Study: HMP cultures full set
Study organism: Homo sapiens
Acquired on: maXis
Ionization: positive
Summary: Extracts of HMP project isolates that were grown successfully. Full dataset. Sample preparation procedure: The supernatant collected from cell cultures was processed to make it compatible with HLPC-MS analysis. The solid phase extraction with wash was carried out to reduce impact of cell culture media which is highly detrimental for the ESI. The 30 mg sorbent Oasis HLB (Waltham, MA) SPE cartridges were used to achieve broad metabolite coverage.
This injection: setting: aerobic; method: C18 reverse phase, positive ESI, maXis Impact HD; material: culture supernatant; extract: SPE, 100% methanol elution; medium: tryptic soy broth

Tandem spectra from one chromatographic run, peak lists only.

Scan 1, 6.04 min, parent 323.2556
dominant, >20%	80.0153, 136.0794, 137.0532, 151.0658, 235.2019, 321.2405, 323.2571
intermediate, 5-20%	81.0649, 108.0430, 285.2818

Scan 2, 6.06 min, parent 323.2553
dominant, >20%	137.0521, 151.0696, 321.2370, 323.2555
intermediate, 5-20%	80.0156, 109.0210, 123.0404, 165.0841, 221.1890, 305.2446

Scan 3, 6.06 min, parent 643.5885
dominant, >20%	155.0153, 171.0112, 391.3072, 643.5894
intermediate, 5-20%	137.0062, 152.9989, 172.0098, 173.0089, 407.3075, 640.5552

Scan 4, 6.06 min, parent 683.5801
dominant, >20%	353.2824, 354.2891, 368.2876, 515.4248
intermediate, 5-20%	221.1464, 242.1374, 359.2777, 367.2622, 368.7878, 369.2854

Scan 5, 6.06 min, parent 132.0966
dominant, >20%	86.0891
intermediate, 5-20%	85.9987, 106.0107, 115.9577, 121.9579, 132.0949

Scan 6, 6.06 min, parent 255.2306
dominant, >20%	255.2283
intermediate, 5-20%	81.0716, 97.0576, 97.0951, 121.0953, 149.1296, 193.1890, 221.1485, 229.1388, 237.2233

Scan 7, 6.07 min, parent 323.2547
dominant, >20%	137.0521, 151.0687, 321.2433, 323.2550
intermediate, 5-20%	80.0166, 83.0015, 93.0252, 108.0485, 207.1658, 285.2816

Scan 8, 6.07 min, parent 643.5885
dominant, >20%	155.0151, 171.0106, 391.3044, 643.5898
intermediate, 5-20%	137.0056, 153.0011, 156.9934, 157.0095, 172.0088, 392.3062

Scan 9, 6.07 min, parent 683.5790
dominant, >20%	353.2844, 354.2878, 368.2882
intermediate, 5-20%	251.1474, 355.2890, 359.2813, 359.7833, 368.7883, 515.4244, 515.9209

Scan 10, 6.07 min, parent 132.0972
dominant, >20%	86.0745, 86.0889, 132.0962
intermediate, 5-20%	85.9991, 98.0034, 99.9432, 115.9573

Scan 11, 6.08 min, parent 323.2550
dominant, >20%	137.0531, 151.0681, 323.2561
intermediate, 5-20%	112.0066, 138.0378, 138.0553, 165.0919, 207.1693, 235.2036, 321.2390

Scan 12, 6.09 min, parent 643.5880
dominant, >20%	155.0150, 171.0107, 391.3017, 643.5856
intermediate, 5-20%	137.0044, 152.9996, 172.0126, 189.0246, 392.3090, 640.5538

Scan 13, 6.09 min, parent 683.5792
dominant, >20%	353.2853, 354.2842, 368.2904
intermediate, 5-20%	221.1467, 242.1459, 355.2856, 368.7920, 369.2819, 515.4226, 515.9229

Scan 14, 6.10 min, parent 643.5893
dominant, >20%	155.0144, 171.0113, 391.3082, 643.5873
intermediate, 5-20%	137.0048, 152.9981, 172.0120, 173.0110, 392.3132
minor, <5%	189.0240

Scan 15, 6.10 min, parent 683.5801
dominant, >20%	353.2861, 354.2842, 368.2911
intermediate, 5-20%	359.2823, 367.2645, 368.7880, 369.2911, 515.4255, 515.9257, 516.4195

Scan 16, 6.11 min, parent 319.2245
dominant, >20%	319.2234
intermediate, 5-20%	122.1011, 140.0372, 158.9965, 171.0154, 208.1201, 220.1270, 265.2538, 277.1305, 279.1568

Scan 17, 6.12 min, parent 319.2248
dominant, >20%	319.2223
intermediate, 5-20%	115.0688, 116.0633, 141.0864, 168.9787, 189.0433, 235.1470, 239.0950, 267.2654, 284.1927

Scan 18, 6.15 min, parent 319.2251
dominant, >20%	319.2243
intermediate, 5-20%	86.0912, 110.0987, 111.0759, 123.1134, 141.0936, 212.1122, 275.1879, 278.2215, 285.1606

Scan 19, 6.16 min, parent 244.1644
dominant, >20%	120.0745, 212.1449, 221.1490
intermediate, 5-20%	99.0733, 139.0796, 152.9835, 154.0720, 171.0127, 222.1501, 231.1386

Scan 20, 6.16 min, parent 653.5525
dominant, >20%	218.1237, 221.1426, 321.2379, 323.2565, 324.2614, 367.2707, 369.2802
intermediate, 5-20%	137.0558, 171.0104, 322.2427

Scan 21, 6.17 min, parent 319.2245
dominant, >20%	319.2235
intermediate, 5-20%	82.0659, 83.0719, 85.0937, 154.9902, 176.1385, 243.0260, 277.2165, 284.1935, 303.2320

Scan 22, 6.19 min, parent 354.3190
dominant, >20%	79.0135, 95.0094, 117.0673, 131.0844, 313.2914, 331.3033, 332.3058, 349.3127, 354.3175
intermediate, 5-20%	314.2942

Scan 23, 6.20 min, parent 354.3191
dominant, >20%	79.0137, 95.0093, 117.0673, 131.0842, 313.2927, 331.3038, 332.3048
intermediate, 5-20%	93.0305, 113.0208, 147.0796

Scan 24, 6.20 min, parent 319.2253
dominant, >20%	319.2220
intermediate, 5-20%	97.0969, 101.0516, 105.0598, 212.1238, 224.1649, 257.1030, 274.1377, 277.2095, 317.1867

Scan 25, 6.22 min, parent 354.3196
dominant, >20%	95.0101, 117.0677, 131.0846, 313.2930, 331.3041, 332.3051, 349.3139
intermediate, 5-20%	79.0136, 93.0304, 113.0210

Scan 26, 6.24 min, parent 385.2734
dominant, >20%	143.0090, 157.0255, 383.2731, 385.2700
intermediate, 5-20%	103.0496, 177.9832, 215.1440, 305.0855, 337.0657, 367.2567

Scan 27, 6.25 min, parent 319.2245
dominant, >20%	319.2250
intermediate, 5-20%	106.0468, 139.1075, 171.0087, 188.1215, 203.0402, 278.2154, 284.1932, 286.1989, 317.2040

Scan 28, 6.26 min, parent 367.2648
dominant, >20%	367.2625
intermediate, 5-20%	186.9921, 307.2593, 336.2707, 336.7667, 345.2714
minor, <5%	243.0913, 324.2533, 344.2923, 344.7624

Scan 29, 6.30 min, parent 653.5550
dominant, >20%	321.2364, 323.2572, 324.2615, 344.2662, 353.2886, 368.2795, 491.4058
intermediate, 5-20%	340.2807, 354.2886, 369.2847

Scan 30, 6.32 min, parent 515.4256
dominant, >20%	242.1458, 359.2844, 359.7780, 368.2876, 368.7883
intermediate, 5-20%	171.0090, 212.1459, 226.9584, 293.0884, 351.1970

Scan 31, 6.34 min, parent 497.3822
dominant, >20%	368.7896, 475.4003, 497.3865
intermediate, 5-20%	213.2445, 273.1369, 283.0472, 344.2575, 353.2888, 375.2885, 459.2487

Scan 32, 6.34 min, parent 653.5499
dominant, >20%	323.2557, 324.2610, 368.2859
intermediate, 5-20%	221.1483, 305.2494, 329.7607, 335.2610, 344.2704, 345.2758, 353.2870

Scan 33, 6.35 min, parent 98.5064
dominant, >20%	86.9973, 96.0027, 97.0035
intermediate, 5-20%	88.0136

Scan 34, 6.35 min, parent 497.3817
dominant, >20%	171.0128, 497.3828
intermediate, 5-20%	93.0666, 155.0152, 169.0981, 186.9871, 268.1234, 315.2298, 407.3416, 475.4133

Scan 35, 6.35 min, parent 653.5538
dominant, >20%	323.2559, 324.2571, 353.2854
intermediate, 5-20%	168.9790, 171.0101, 179.1170, 212.1468, 325.2484, 369.2883, 405.2747

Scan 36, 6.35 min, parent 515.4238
dominant, >20%	242.1403, 359.2831, 359.7872, 368.2861, 368.7910
intermediate, 5-20%	171.0092, 202.9670, 301.0984, 360.2844, 378.2866

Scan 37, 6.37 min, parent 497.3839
dominant, >20%	497.3861
intermediate, 5-20%	271.1650, 274.6936, 315.1946, 350.2633, 359.2862, 359.7844, 368.2877, 391.3084, 475.4030

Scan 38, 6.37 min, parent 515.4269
dominant, >20%	242.1447, 359.2780, 359.7838, 368.2861, 368.7890, 369.2849, 379.7872
intermediate, 5-20%	200.1508, 369.7753, 377.2990

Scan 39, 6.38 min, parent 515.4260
dominant, >20%	233.1366, 359.2826, 359.7867, 368.2868, 368.7891
intermediate, 5-20%	258.1521, 369.2915, 369.7883, 387.2524, 513.3867

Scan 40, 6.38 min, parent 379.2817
dominant, >20%	379.2830
intermediate, 5-20%	76.9973, 84.0709, 97.0933, 122.0664, 227.0828, 330.2952, 337.2803, 345.2790, 377.2635

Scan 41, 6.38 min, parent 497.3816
dominant, >20%	171.0126, 368.2806, 497.3859
intermediate, 5-20%	183.0849, 309.2523, 318.2699, 368.7856, 405.2675, 439.9937, 441.2421

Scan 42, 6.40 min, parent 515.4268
dominant, >20%	215.0121, 359.2838, 368.2835, 368.7868, 369.2856, 369.7916, 515.4244
intermediate, 5-20%	137.0042, 220.1474, 221.0497

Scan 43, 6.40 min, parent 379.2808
dominant, >20%	379.2819
intermediate, 5-20%	181.0813, 211.1013, 267.1332, 331.1201, 337.2755, 354.7768, 355.7556, 367.2869, 370.2565

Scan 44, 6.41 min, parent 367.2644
dominant, >20%	367.2623
intermediate, 5-20%	106.0239, 150.9641, 186.9980, 200.1002, 227.1264, 327.1541, 335.2626, 365.2035, 365.2868

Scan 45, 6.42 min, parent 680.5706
dominant, >20%	353.2860, 368.2878
intermediate, 5-20%	242.1484, 354.2888, 359.2822, 368.7882, 515.4247, 515.9290, 516.4242
minor, <5%	359.7834

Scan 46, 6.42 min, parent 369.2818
dominant, >20%	91.0488, 137.1226, 267.2585, 328.0120, 335.7704, 339.1034, 345.7813, 359.2787, 362.7493, 367.2641

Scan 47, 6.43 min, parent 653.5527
dominant, >20%	323.2559, 324.2603
intermediate, 5-20%	83.0025, 171.0131, 235.2027, 344.2719, 345.2729, 353.2846, 368.2898, 491.9107

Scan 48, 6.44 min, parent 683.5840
dominant, >20%	353.2859, 354.2885
intermediate, 5-20%	355.2846, 368.2889, 368.7874, 515.4257
minor, <5%	242.1465, 359.2832, 515.9297, 516.4263

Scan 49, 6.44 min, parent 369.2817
dominant, >20%	335.2566, 345.2754, 369.2862
intermediate, 5-20%	116.9932, 117.0461, 188.1201, 218.1266, 335.7578, 359.7838, 367.2682

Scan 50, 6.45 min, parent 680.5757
dominant, >20%	353.2862
intermediate, 5-20%	354.2871, 359.2823, 359.7790, 368.2892, 368.7871, 515.4252, 515.9246
minor, <5%	221.1480, 355.2813

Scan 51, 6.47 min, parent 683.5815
dominant, >20%	353.2852, 354.2883
intermediate, 5-20%	355.2848, 359.2828, 368.2853, 368.7900, 515.4246, 515.9289
minor, <5%	369.2836, 516.4318

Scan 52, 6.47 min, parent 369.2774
dominant, >20%	344.2672, 345.2715, 367.2800, 369.2808
intermediate, 5-20%	116.9862, 331.1368, 341.2509, 345.7832, 359.2780, 360.2955

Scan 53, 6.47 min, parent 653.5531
dominant, >20%	323.2553
intermediate, 5-20%	221.1433, 235.2023, 259.1220, 320.2238, 324.2574, 325.1873, 335.2676, 341.2148, 342.2536

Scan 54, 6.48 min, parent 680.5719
dominant, >20%	353.2863
intermediate, 5-20%	354.2896, 359.2828, 359.7834, 368.2876, 368.7881, 515.4258, 515.9277
minor, <5%	242.1440, 369.2860

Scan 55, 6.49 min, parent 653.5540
dominant, >20%	323.2544, 335.2646
intermediate, 5-20%	83.0040, 126.0259, 171.0141, 235.1998, 324.2603, 344.2671, 354.2845, 492.3990

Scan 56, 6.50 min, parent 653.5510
dominant, >20%	323.2560
intermediate, 5-20%	83.0029, 218.1234, 324.2600, 336.2706, 344.2752, 353.2833, 354.2737, 368.2892, 491.4066

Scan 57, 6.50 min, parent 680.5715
dominant, >20%	353.2855, 368.2899
intermediate, 5-20%	221.1480, 242.1461, 354.2861, 359.2819, 368.7855, 515.4259, 515.9286
minor, <5%	369.2789

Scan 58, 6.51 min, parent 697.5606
dominant, >20%	369.2773, 455.2934, 697.5619
intermediate, 5-20%	234.9730, 366.2673, 367.2059, 367.2643, 368.2772, 456.2971, 679.5570

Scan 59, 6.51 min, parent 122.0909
dominant, >20%	105.0638
intermediate, 5-20%	79.0453, 106.0686, 122.0913

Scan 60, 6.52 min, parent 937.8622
dominant, >20%	196.9718, 197.0107, 198.9882, 213.0055, 229.0009, 232.9963, 247.0115, 937.8590
intermediate, 5-20%	215.0209, 231.0132

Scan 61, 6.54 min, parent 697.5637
dominant, >20%	214.9817, 455.3002, 456.3045, 697.5660
intermediate, 5-20%	171.0092, 213.0007, 367.2681, 373.3015, 374.2558, 458.2826

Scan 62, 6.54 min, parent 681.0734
dominant, >20%	353.2859
intermediate, 5-20%	354.2899, 359.2789, 368.2873, 368.7889, 515.4266, 515.9269
minor, <5%	242.1440, 355.2913, 369.2918

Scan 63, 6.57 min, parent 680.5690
dominant, >20%	353.2859
intermediate, 5-20%	354.2894, 359.2830, 368.2851, 368.7904, 515.9262
minor, <5%	221.1507, 242.1442, 515.4257, 516.4240

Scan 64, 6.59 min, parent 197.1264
dominant, >20%	197.1255
intermediate, 5-20%	97.9832, 99.0361, 99.0570, 100.0693, 141.1302, 151.9751, 154.0546, 154.0746, 169.1314

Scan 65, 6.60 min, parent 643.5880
dominant, >20%	155.0150, 171.0106, 391.3054, 643.5866
intermediate, 5-20%	137.0034, 153.0006, 172.0115, 173.0104, 392.3065, 407.3000

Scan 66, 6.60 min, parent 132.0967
dominant, >20%	86.0894
intermediate, 5-20%	97.0047, 98.0026, 106.0092, 107.0108, 116.0678, 121.9602, 132.0958

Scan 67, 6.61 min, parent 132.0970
dominant, >20%	86.0889, 132.0953
intermediate, 5-20%	86.9328, 97.0057, 106.0085, 107.0075, 108.9510, 111.0147, 115.9591, 129.9775

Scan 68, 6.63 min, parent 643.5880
dominant, >20%	171.0109, 391.3069, 643.5883
intermediate, 5-20%	137.0041, 152.9970, 155.0159, 172.0116, 392.3086
minor, <5%	173.0049, 407.3008

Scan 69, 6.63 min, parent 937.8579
dominant, >20%	197.0075, 198.9868, 213.0068, 214.9858, 216.9990, 228.9990, 231.0127, 232.9981, 247.0136, 937.8618

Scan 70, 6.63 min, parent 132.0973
dominant, >20%	86.0893, 132.0958
intermediate, 5-20%	97.0032, 106.0104
minor, <5%	87.0860, 92.8947, 120.0187

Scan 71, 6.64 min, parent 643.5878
dominant, >20%	171.0103, 391.3063, 643.5872
intermediate, 5-20%	152.9978, 155.0150, 172.0110, 392.3058
minor, <5%	137.0049, 173.0110, 407.3013

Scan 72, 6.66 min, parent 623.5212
dominant, >20%	152.9984, 171.0102, 323.2563, 391.3050
intermediate, 5-20%	155.0171, 172.0099, 243.9413, 324.2559, 368.2908, 392.3131

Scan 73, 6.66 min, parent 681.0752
dominant, >20%	353.2847
intermediate, 5-20%	354.2882, 368.2867, 515.4254, 515.9293
minor, <5%	242.1435, 359.2831, 368.7898, 369.2871, 516.4255

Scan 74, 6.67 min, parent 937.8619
dominant, >20%	197.0089, 213.0050, 214.9875, 229.0000, 231.0027, 232.9952, 247.0106, 937.8623
intermediate, 5-20%	214.0098, 233.9940

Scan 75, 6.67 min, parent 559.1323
dominant, >20%	559.1324
intermediate, 5-20%	223.0596, 227.0373, 228.0281, 240.1561, 299.0595, 356.0666, 357.0658
minor, <5%	225.0450, 249.1610

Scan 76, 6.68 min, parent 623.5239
dominant, >20%	155.0130, 171.0104, 172.0142, 323.2542, 324.2548, 391.3069
intermediate, 5-20%	137.0038, 153.0021, 245.9259, 392.3095

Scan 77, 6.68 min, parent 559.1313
dominant, >20%	559.1296
intermediate, 5-20%	225.0500, 357.0658, 373.0954
minor, <5%	223.0639, 226.0389, 227.0375, 300.0536, 355.0667, 358.0687

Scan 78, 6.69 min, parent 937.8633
dominant, >20%	197.0096, 198.9884, 213.0054, 214.9863, 228.9990, 230.0003, 231.0131, 232.9958, 247.0103, 937.8586

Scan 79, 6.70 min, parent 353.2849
dominant, >20%	79.0133, 95.0093, 117.0673, 131.0853, 313.2926, 331.3029, 332.3032
intermediate, 5-20%	147.0798, 149.0947, 349.3140

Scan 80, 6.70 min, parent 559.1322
dominant, >20%	559.1309
intermediate, 5-20%	225.0417, 227.0347, 373.0979
minor, <5%	91.0507, 223.0644, 226.0403, 299.0635, 300.0646, 357.0681

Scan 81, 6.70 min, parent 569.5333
dominant, >20%	569.5335
minor, <5%	75.0161, 76.9971, 93.0288, 95.0098, 109.0939, 117.0310, 131.0846, 317.2522, 318.2516

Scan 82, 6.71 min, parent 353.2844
dominant, >20%	79.0130, 93.0298, 95.0089, 117.0676, 131.0828, 313.2907, 331.3029, 349.3105
intermediate, 5-20%	314.2928, 332.3039

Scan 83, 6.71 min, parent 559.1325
dominant, >20%	559.1301
intermediate, 5-20%	225.0436, 226.0415, 299.0619, 373.0992
minor, <5%	123.1121, 223.0646, 355.0764, 373.0767, 557.4100

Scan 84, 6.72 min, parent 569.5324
dominant, >20%	569.5334
intermediate, 5-20%	95.0066
minor, <5%	89.0378, 117.0302, 131.0876, 147.0834, 249.1453, 317.2504, 378.7817, 567.5467

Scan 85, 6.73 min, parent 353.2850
dominant, >20%	95.0090, 117.0669, 131.0842, 147.0784, 313.2928, 331.3035, 332.3042, 349.3152
intermediate, 5-20%	75.0182, 79.0131

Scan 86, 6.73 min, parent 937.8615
dominant, >20%	197.0089, 198.9893, 213.0051, 214.9831, 228.9998, 232.9951, 247.0113, 937.8632
intermediate, 5-20%	196.9760, 231.0178

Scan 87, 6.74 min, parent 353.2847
dominant, >20%	95.0089, 117.0675, 131.0842, 313.2922, 331.3031
intermediate, 5-20%	79.0135, 93.0299, 314.2946, 332.3064, 349.3130

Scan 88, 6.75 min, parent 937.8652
dominant, >20%	197.0079, 198.9874, 213.0059, 228.9975, 232.9958, 247.0101, 937.8636
intermediate, 5-20%	214.9836, 216.9996, 231.0136

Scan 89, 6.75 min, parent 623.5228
dominant, >20%	152.9996, 155.0158, 171.0108, 323.2569, 324.2593, 391.3062, 620.5458
intermediate, 5-20%	158.0175, 243.9416, 392.3169

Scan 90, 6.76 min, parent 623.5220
dominant, >20%	155.0146, 171.0107, 323.2578, 391.3065
intermediate, 5-20%	137.0053, 173.0246, 221.1803, 247.9264, 324.2613, 368.2816

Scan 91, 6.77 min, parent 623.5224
dominant, >20%	137.0050, 155.0157, 171.0096, 323.2543, 391.3099
intermediate, 5-20%	83.0033, 123.0368, 153.0007, 235.1994, 324.2596

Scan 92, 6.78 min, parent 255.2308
dominant, >20%	85.0894, 130.9957, 135.1143, 137.0685, 196.1028, 201.0585, 231.0728, 237.1877, 242.9653, 243.9832

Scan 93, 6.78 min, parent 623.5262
dominant, >20%	171.0111, 323.2556, 391.3070
intermediate, 5-20%	83.0036, 152.9984, 155.0163, 235.2022, 324.2587, 393.3069
minor, <5%	125.0156

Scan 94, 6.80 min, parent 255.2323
dominant, >20%	255.2308
intermediate, 5-20%	113.0220, 137.1280, 139.0765, 143.1028, 150.9516, 156.0581, 228.8511, 231.1463, 238.1452

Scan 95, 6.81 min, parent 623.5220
dominant, >20%	155.0155, 171.0104, 323.2565, 391.3083
intermediate, 5-20%	83.0021, 221.1833, 324.2578, 392.3070, 407.2932, 620.5462

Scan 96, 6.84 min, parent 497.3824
dominant, >20%	497.3813
intermediate, 5-20%	368.2846, 475.3969, 495.3533
minor, <5%	86.0906, 111.0383, 112.1085, 171.0181, 331.3020, 369.2820

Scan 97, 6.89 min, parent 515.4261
dominant, >20%	359.2817, 359.7831, 368.2865, 368.7900, 513.3767
intermediate, 5-20%	193.1167, 232.1382, 232.9378, 241.1330, 359.9547

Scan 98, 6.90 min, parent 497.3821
dominant, >20%	497.3847
minor, <5%	171.0099, 177.0806, 359.3004, 368.2851, 391.3084, 393.3159, 475.3963, 476.4025, 495.3725

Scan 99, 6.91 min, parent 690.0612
dominant, >20%	331.3024, 349.3099, 355.2866, 523.4203, 523.9182, 524.4096, 524.9099, 525.4196, 525.9113, 534.4167

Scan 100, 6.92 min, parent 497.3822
dominant, >20%	497.3835
minor, <5%	152.9998, 155.0129, 223.1187, 318.0322, 391.3038, 420.2138, 475.4052, 476.4043, 495.3636
